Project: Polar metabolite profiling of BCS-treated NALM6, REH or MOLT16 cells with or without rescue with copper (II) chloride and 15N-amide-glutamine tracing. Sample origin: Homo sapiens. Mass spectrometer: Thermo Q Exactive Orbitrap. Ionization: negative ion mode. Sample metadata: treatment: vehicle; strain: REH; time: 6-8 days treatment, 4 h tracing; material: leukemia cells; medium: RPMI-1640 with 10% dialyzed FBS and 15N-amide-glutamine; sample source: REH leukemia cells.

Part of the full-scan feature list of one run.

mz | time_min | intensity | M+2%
310.978 | 5.70 | 9.3e5 | -
198.987 | 5.70 | 7.9e5 | -
245.972 | 5.72 | 2.0e6 | -
395.995 | 5.72 | 1.5e6 | -
382.966 | 5.72 | 1.1e6 | -
262.978 | 5.72 | 8.0e5 | -
258.031 | 5.72 | 7.7e5 | -
244.008 | 5.72 | 6.8e5 | -
413.085 | 5.74 | 2.0e6 | -
394.916 | 5.74 | 1.2e6 | -
812.920 | 5.75 | 1.9e6 | -
139.025 | 5.75 | 1.3e6 | -
245.016 | 5.75 | 1.2e6 | -
229.999 | 5.75 | 1.1e6 | -
299.035 | 5.75 | 9.0e5 | -
436.046 | 5.75 | 8.8e5 | -
379.979 | 5.75 | 8.3e5 | -
122.026 | 5.77 | 1.0e6 | -
263.972 | 5.77 | 5.0e5 | -
258.191 | 5.79 | 2.5e5 | -
126.988 | 5.79 | 1.2e6 | -
80.965 | 5.82 | 2.4e6 | -
246.006 | 5.82 | 7.9e5 | -
594.980 | 5.84 | 2.0e6 | -
183.001 | 5.84 | 1.3e6 | -
128.037 | 5.84 | 1.0e6 | -
395.015 | 5.84 | 6.8e5 | -
475.003 | 5.86 | 8.9e5 | -
261.991 | 5.87 | 6.6e5 | -
257.940 | 5.87 | 4.9e5 | -
106.997 | 5.89 | 2.4e6 | -
625.950 | 5.89 | 2.3e6 | -
306.967 | 5.89 | 2.1e6 | -
213.983 | 5.89 | 2.0e6 | -
261.975 | 5.89 | 1.9e6 | -
257.960 | 5.89 | 1.7e6 | -
124.988 | 5.89 | 1.6e6 | -
277.944 | 5.89 | 1.6e6 | -
233.978 | 5.89 | 1.1e6 | -
165.998 | 5.89 | 9.7e5 | -
337.013 | 5.89 | 8.9e5 | -
333.043 | 5.89 | 8.2e5 | -
126.988 | 5.89 | 8.0e5 | -
292.966 | 5.89 | 7.7e5 | -
154.016 | 5.89 | 7.5e5 | -
138.970 | 5.89 | 6.2e5 | -
135.058 | 5.89 | 5.2e5 | -
243.991 | 5.91 | 8.8e5 | -
307.004 | 5.91 | 2.6e6 | -
137.106 | 5.91 | 2.5e6 | -
278.984 | 5.91 | 2.3e6 | -
394.923 | 5.91 | 1.9e6 | -
310.978 | 5.91 | 1.0e6 | -
338.958 | 5.91 | 1.0e6 | -
270.043 | 5.91 | 6.8e5 | -
258.021 | 5.91 | 6.1e5 | -
310.987 | 5.91 | 3.6e5 | -
234.986 | 5.94 | 1.2e6 | -
122.026 | 5.94 | 7.7e5 | -
263.972 | 5.94 | 5.0e5 | -
246.006 | 5.94 | 3.5e5 | -
83.025 | 5.96 | 1.5e6 | -
257.876 | 5.96 | 1.3e6 | -
206.991 | 5.96 | 8.8e5 | -
257.956 | 5.96 | 7.5e5 | -
258.979 | 5.98 | 2.6e6 | -
413.086 | 5.98 | 5.3e5 | -
380.986 | 5.99 | 2.7e6 | -
178.993 | 5.99 | 2.6e6 | -
106.997 | 5.99 | 1.7e6 | -
82.996 | 5.99 | 6.3e5 | -
258.024 | 5.99 | 5.2e5 | -
200.999 | 5.99 | 4.9e5 | -
309.994 | 5.99 | 4.1e5 | -
257.948 | 6.01 | 3.1e5 | -
395.172 | 6.01 | 1.9e6 | -
226.009 | 6.01 | 1.4e6 | -
410.960 | 6.01 | 8.8e5 | -
260.095 | 6.01 | 4.1e5 | -
96.960 | 6.01 | 3.9e5 | -
259.095 | 6.01 | 3.9e5 | -
286.972 | 6.01 | 3.9e5 | -
398.968 | 6.03 | 2.3e6 | -
395.946 | 6.03 | 2.0e6 | -
395.940 | 6.03 | 1.7e6 | -
395.016 | 6.03 | 1.2e6 | -
593.982 | 6.03 | 7.6e5 | -
394.916 | 6.03 | 6.2e5 | -
394.909 | 6.03 | 5.5e5 | -
293.177 | 6.03 | 2.6e5 | -
257.872 | 6.04 | 2.0e6 | -
258.095 | 6.04 | 1.3e6 | -
365.995 | 6.04 | 4.8e5 | -
259.964 | 6.04 | 3.8e5 | -
173.011 | 6.08 | 2.2e6 | -
416.948 | 6.08 | 1.5e6 | -
153.990 | 6.08 | 9.7e5 | -
255.234 | 6.08 | 8.9e5 | -
137.037 | 6.08 | 7.1e5 | -
289.038 | 6.08 | 5.9e5 | -
244.008 | 6.08 | 5.2e5 | -
139.007 | 6.08 | 4.8e5 | -
307.126 | 6.08 | 4.5e5 | -
141.987 | 6.08 | 4.2e5 | -
283.265 | 6.08 | 3.7e5 | -
126.970 | 6.11 | 6.7e5 | -
233.978 | 6.11 | 6.3e5 | -
227.012 | 6.11 | 2.5e5 | -
257.932 | 6.13 | 2.5e5 | -
259.964 | 6.13 | 3.7e5 | -
395.940 | 6.15 | 1.3e6 | -
365.975 | 6.15 | 2.7e5 | -
245.016 | 6.16 | 1.2e6 | -
306.971 | 6.16 | 1.1e6 | -
759.970 | 6.16 | 8.3e5 | -
164.019 | 6.16 | 7.4e5 | -
258.012 | 6.16 | 6.2e5 | -
273.006 | 6.16 | 5.9e5 | -
286.972 | 6.16 | 5.3e5 | -
337.014 | 6.16 | 4.7e5 | -
306.844 | 6.16 | 4.5e5 | -
151.995 | 6.16 | 4.3e5 | -
257.948 | 6.18 | 4.2e5 | -
367.007 | 6.18 | 1.9e6 | -
106.997 | 6.18 | 1.6e6 | -
258.094 | 6.18 | 1.5e6 | -
188.985 | 6.18 | 8.5e5 | -
336.020 | 6.18 | 5.4e5 | -
352.016 | 6.18 | 4.9e5 | -
82.996 | 6.18 | 4.9e5 | -
236.970 | 6.18 | 3.2e5 | -
395.179 | 6.20 | 1.6e6 | -
307.004 | 6.20 | 1.0e6 | -
394.901 | 6.20 | 5.1e5 | -
242.177 | 6.20 | 3.3e5 | -
627.949 | 6.20 | 2.4e5 | -
71.014 | 6.21 | 1.2e6 | -
257.960 | 6.21 | 6.0e5 | -
247.978 | 6.21 | 2.7e5 | -
262.977 | 6.21 | 2.6e5 | -
277.944 | 6.22 | 2.2e6 | -
641.945 | 6.22 | 1.5e6 | -
408.047 | 6.22 | 8.2e5 | -
392.041 | 6.22 | 7.4e5 | -
492.933 | 6.22 | 6.7e5 | -
395.024 | 6.22 | 6.4e5 | -
626.953 | 6.22 | 3.9e5 | -
372.959 | 6.22 | 2.5e5 | -
258.190 | 6.22 | 1.7e5 | -
309.994 | 6.22 | 1.7e5 | -
145.016 | 6.23 | 2.3e6 | -
257.956 | 6.23 | 4.3e5 | -
395.946 | 6.25 | 1.8e6 | -
396.935 | 6.25 | 8.0e5 | -
373.022 | 6.25 | 4.2e5 | -
584.978 | 6.25 | 3.7e5 | -
588.991 | 6.25 | 3.2e5 | -
102.020 | 6.25 | 2.1e6 | -
83.014 | 6.25 | 1.5e6 | -
213.983 | 6.25 | 1.5e6 | -
259.970 | 6.25 | 1.0e6 | -
197.482 | 6.25 | 8.7e5 | -
87.996 | 6.25 | 5.1e5 | -
246.006 | 6.25 | 3.8e5 | -
293.176 | 6.25 | 2.9e5 | -
73.030 | 6.25 | 2.8e5 | -
91.030 | 6.28 | 9.8e5 | -
302.015 | 6.28 | 1.8e5 | -
147.032 | 6.30 | 2.6e6 | -
101.025 | 6.30 | 1.2e6 | -
273.006 | 6.30 | 6.5e5 | -
234.034 | 6.30 | 5.2e5 | -
154.059 | 6.30 | 4.2e5 | -
319.003 | 6.33 | 3.3e5 | -
207.983 | 6.33 | 3.2e5 | -
366.971 | 6.33 | 2.9e5 | -
292.966 | 6.35 | 4.2e5 | -
759.971 | 6.35 | 2.1e6 | -
594.980 | 6.35 | 2.1e6 | -
364.991 | 6.35 | 2.0e6 | -
398.956 | 6.35 | 1.9e6 | -
87.884 | 6.35 | 1.9e6 | -
812.921 | 6.35 | 1.8e6 | -
395.169 | 6.35 | 1.8e6 | -
363.998 | 6.35 | 1.7e6 | -
351.012 | 6.35 | 1.7e6 | -
390.038 | 6.35 | 1.5e6 | -
258.090 | 6.35 | 1.4e6 | -
245.016 | 6.35 | 1.1e6 | -
338.958 | 6.35 | 9.0e5 | -
257.871 | 6.35 | 8.3e5 | -
408.048 | 6.35 | 6.8e5 | -
126.988 | 6.35 | 6.0e5 | -
153.990 | 6.35 | 5.7e5 | -
593.983 | 6.35 | 5.6e5 | -
289.038 | 6.35 | 5.6e5 | -
243.991 | 6.35 | 5.2e5 | -
165.042 | 6.35 | 4.5e5 | -
305.979 | 6.35 | 3.9e5 | -
230.996 | 6.35 | 3.8e5 | -
